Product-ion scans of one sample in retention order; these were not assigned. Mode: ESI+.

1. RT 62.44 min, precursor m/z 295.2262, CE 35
++++ above 70% of base peak: 277.277 | + below 10%: 259.322

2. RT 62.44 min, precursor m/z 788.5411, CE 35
++++ above 70% of base peak: 603.641 | ++ 10-30%: 595.330 | + below 10%: 457.956 / 634.017 / 643.455 / 752.334

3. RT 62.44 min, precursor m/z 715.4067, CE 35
++++ above 70% of base peak: 385.218 | ++ 10-30%: 267.158 / 349.168 / 367.269 / 384.378 / 557.060 / 697.135 | + below 10%: 238.897 / 366.323 / 439.055 / 553.435 / 556.154 / 558.129 / 578.250 / 596.152 / 597.054 / 679.223 / 696.476

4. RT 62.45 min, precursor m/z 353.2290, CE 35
++++ above 70% of base peak: 335.194 | ++ 10-30%: 343.744 | + below 10%: 194.965 / 235.130 / 265.097 / 279.148 / 311.931 / 317.271

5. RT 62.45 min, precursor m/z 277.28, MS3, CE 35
++++ above 70% of base peak: 259.220 | +++ 30-70%: 149.066 / 161.185 / 241.177 | ++ 10-30%: 121.127 / 135.089 / 147.013 / 163.045 / 165.141 / 175.149 / 181.071 / 188.968 / 193.171 / 207.168 / 221.217 / 231.189 / 235.229 | + below 10%: 166.869 / 171.119 / 177.204 / 195.248 / 219.304

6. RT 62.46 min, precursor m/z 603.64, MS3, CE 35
++++ above 70% of base peak: 319.324 | +++ 30-70%: 247.043 / 265.450 / 267.151 / 301.120 / 339.398 / 341.338 / 413.553 | ++ 10-30%: 213.289 / 389.389 / 417.279 / 431.914

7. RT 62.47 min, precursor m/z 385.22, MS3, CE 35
++++ above 70% of base peak: 267.144 / 367.187 | +++ 30-70%: 349.373

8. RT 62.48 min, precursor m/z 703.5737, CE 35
++++ above 70% of base peak: 685.462 / 686.551 | + below 10%: 271.098 / 373.257 / 374.377 / 525.246 / 595.170 / 595.773 / 598.435 / 615.302 / 626.267 / 627.567 / 660.644 / 665.487 / 668.222 / 687.778 / 690.235

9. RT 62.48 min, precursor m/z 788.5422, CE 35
++++ above 70% of base peak: 603.570 | + below 10%: 752.229 / 771.487

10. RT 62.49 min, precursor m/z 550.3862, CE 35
++++ above 70% of base peak: 532.430 | ++ 10-30%: 184.029 | + below 10%: 473.341 / 514.194

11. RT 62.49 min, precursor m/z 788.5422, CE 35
++++ above 70% of base peak: 604.722 | +++ 30-70%: 604.087 | ++ 10-30%: 459.263 / 698.436 | + below 10%: 385.238 / 441.239 / 445.137 / 462.781 / 535.034 / 596.524 / 633.383 / 678.989 / 753.286 / 773.881

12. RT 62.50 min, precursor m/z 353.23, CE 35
++++ above 70% of base peak: 335.222 | ++ 10-30%: 243.125 / 260.875 / 317.180 / 343.846 | + below 10%: 160.955 / 195.132 / 235.148 / 281.149 / 309.145 / 336.125

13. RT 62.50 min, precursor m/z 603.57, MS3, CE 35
++++ above 70% of base peak: 543.038 | +++ 30-70%: 175.415 / 183.319 / 277.070

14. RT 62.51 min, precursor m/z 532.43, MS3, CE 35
++++ above 70% of base peak: 473.432 | + below 10%: 293.073 / 497.321 / 514.630

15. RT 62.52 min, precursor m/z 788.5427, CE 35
++++ above 70% of base peak: 603.504 | + below 10%: 595.384 / 634.377

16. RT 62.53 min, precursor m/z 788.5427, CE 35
++++ above 70% of base peak: 604.581 | +++ 30-70%: 603.842 | ++ 10-30%: 459.115 / 629.889 / 775.089 | + below 10%: 300.721 / 441.245 / 475.741 / 596.230 / 705.189 / 753.239 / 757.244

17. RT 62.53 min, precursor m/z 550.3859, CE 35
++++ above 70% of base peak: 532.502 | ++ 10-30%: 183.982 | + below 10%: 450.391 / 473.088

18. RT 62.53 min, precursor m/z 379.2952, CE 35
++++ above 70% of base peak: 361.279 | + below 10%: 362.226

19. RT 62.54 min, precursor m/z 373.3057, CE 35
++++ above 70% of base peak: 355.281 | + below 10%: 337.410

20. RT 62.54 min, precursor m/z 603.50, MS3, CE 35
++++ above 70% of base peak: 265.294 | ++ 10-30%: 423.849

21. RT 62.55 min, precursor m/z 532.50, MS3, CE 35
++++ above 70% of base peak: 473.388 | ++ 10-30%: 514.574 | + below 10%: 162.755 / 181.117 / 381.235

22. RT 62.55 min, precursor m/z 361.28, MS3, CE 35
++++ above 70% of base peak: 343.234 / 344.334 | +++ 30-70%: 255.195 | ++ 10-30%: 290.200 / 326.169 | + below 10%: 211.044 / 227.073 / 257.318 / 272.379 / 315.481

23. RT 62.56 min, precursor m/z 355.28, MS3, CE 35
++++ above 70% of base peak: 337.364

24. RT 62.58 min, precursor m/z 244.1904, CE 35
++++ above 70% of base peak: 226.106

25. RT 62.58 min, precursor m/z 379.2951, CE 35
++++ above 70% of base peak: 361.308 | + below 10%: 343.315

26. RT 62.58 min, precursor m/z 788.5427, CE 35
++++ above 70% of base peak: 604.608 | ++ 10-30%: 459.217 / 603.506 | + below 10%: 385.138 / 635.396 / 718.210 / 747.167 / 780.536

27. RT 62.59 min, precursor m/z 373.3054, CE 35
++++ above 70% of base peak: 355.286 | + below 10%: 337.348

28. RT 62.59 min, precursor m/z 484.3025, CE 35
++++ above 70% of base peak: 466.347 | +++ 30-70%: 258.125 | + below 10%: 240.278 / 467.125

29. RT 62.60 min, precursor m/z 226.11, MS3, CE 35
++++ above 70% of base peak: 208.068 | + below 10%: 180.141

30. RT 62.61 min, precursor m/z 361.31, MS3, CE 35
++++ above 70% of base peak: 343.257 | +++ 30-70%: 255.240 / 344.291 | ++ 10-30%: 326.443 | + below 10%: 211.162 / 227.202 / 245.226 / 254.292 / 272.250 / 290.297 / 315.560 / 325.785

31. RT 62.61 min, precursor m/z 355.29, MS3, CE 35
++++ above 70% of base peak: 337.307

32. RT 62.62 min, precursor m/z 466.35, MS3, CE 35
++++ above 70% of base peak: 240.053 | ++ 10-30%: 181.072 / 448.264 | + below 10%: 407.222

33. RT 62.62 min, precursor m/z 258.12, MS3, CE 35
++++ above 70% of base peak: 103.950

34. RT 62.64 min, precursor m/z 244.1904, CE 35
++++ above 70% of base peak: 226.118

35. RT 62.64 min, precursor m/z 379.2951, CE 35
++++ above 70% of base peak: 361.284

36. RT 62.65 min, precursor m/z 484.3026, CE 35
++++ above 70% of base peak: 466.386 | +++ 30-70%: 258.153 | + below 10%: 184.129 / 240.203 / 321.044

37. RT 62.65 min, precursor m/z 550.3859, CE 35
++++ above 70% of base peak: 532.397 | ++ 10-30%: 184.078 | + below 10%: 473.328

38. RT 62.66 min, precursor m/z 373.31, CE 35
++++ above 70% of base peak: 355.324 | + below 10%: 337.374

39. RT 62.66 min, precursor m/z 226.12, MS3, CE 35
++++ above 70% of base peak: 208.038

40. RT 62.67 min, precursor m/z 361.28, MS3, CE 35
++++ above 70% of base peak: 343.278 | +++ 30-70%: 344.371 | ++ 10-30%: 255.318 / 326.250 | + below 10%: 211.128 / 272.249

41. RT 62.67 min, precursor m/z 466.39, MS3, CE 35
++++ above 70% of base peak: 240.128 | ++ 10-30%: 181.019 / 448.377 | + below 10%: 184.007 / 345.248

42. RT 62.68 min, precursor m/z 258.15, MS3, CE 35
++++ above 70% of base peak: 104.014 | + below 10%: 240.300

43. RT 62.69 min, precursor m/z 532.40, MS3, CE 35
++++ above 70% of base peak: 473.337 | ++ 10-30%: 293.300 | + below 10%: 349.450

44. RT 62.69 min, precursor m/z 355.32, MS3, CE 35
++++ above 70% of base peak: 337.286

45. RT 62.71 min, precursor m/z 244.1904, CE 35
++++ above 70% of base peak: 226.115

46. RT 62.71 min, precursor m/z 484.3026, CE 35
++++ above 70% of base peak: 466.372 | +++ 30-70%: 258.113 | + below 10%: 184.050 / 240.047

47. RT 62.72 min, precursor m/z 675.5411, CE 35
++++ above 70% of base peak: 657.818 | +++ 30-70%: 443.179 | ++ 10-30%: 429.752 / 469.297 / 494.954 / 577.397 / 590.276

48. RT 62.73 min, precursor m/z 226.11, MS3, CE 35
++++ above 70% of base peak: 208.039 | + below 10%: 180.081

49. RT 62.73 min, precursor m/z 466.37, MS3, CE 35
++++ above 70% of base peak: 240.142 | ++ 10-30%: 180.995 | + below 10%: 163.101 / 207.103 / 268.329 / 389.368 / 448.053

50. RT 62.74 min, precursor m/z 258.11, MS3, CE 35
++++ above 70% of base peak: 103.950 | ++ 10-30%: 184.364

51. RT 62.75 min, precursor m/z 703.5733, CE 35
++++ above 70% of base peak: 685.564 | ++ 10-30%: 647.536 | + below 10%: 364.387 / 493.316 / 538.833 / 584.202 / 606.075 / 613.209 / 667.419

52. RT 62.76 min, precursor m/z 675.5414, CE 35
++++ above 70% of base peak: 587.528 | +++ 30-70%: 303.970 / 510.064

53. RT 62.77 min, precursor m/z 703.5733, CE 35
++++ above 70% of base peak: 686.968 / 687.573 | +++ 30-70%: 375.050 / 624.384 / 668.448 / 673.753 / 682.437 / 686.185 / 688.593 / 691.955 | ++ 10-30%: 375.723 / 581.392 / 646.602 | + below 10%: 543.577 / 609.499

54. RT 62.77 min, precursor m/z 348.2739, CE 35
++++ above 70% of base peak: 172.952 / 212.989 / 330.075 | +++ 30-70%: 285.077 / 295.170 / 299.061 / 312.859 / 317.207 / 331.000 | ++ 10-30%: 194.893 / 227.096 / 294.298 / 300.207 / 312.224 | + below 10%: 154.985 / 189.894 / 199.020 / 249.088 / 273.997 / 291.238 / 302.070 / 338.702

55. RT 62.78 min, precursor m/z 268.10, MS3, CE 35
++++ above 70% of base peak: 212.150 | + below 10%: 252.217

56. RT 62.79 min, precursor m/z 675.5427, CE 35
++++ above 70% of base peak: 639.797 | +++ 30-70%: 629.159 / 657.516 | ++ 10-30%: 524.243 / 541.820 / 560.291 / 607.827 / 610.889 / 612.073 / 631.778 / 639.129 / 666.781 | + below 10%: 435.371 / 483.420 / 503.327 / 513.440 / 580.193

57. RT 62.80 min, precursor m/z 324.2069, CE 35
++++ above 70% of base peak: 268.125

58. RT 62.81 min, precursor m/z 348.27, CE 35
++++ above 70% of base peak: 212.850 | +++ 30-70%: 312.208 / 313.140 / 330.133 / 331.096 | ++ 10-30%: 172.973 / 195.112 / 294.949 / 298.734 / 317.297 / 338.686 | + below 10%: 135.070 / 160.172 / 174.183 / 205.056 / 217.041 / 228.919 / 238.109 / 241.083 / 276.008 / 286.196 / 305.171

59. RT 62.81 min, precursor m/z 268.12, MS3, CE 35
++++ above 70% of base peak: 212.046 | + below 10%: 252.089

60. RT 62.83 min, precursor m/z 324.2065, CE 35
++++ above 70% of base peak: 268.238

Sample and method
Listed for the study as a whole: food metagenome, blank sample
Mass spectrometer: LTQ-FT (Thermo Fisher Scientific)
This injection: food: Bread; organism: food metagenome
Dataset: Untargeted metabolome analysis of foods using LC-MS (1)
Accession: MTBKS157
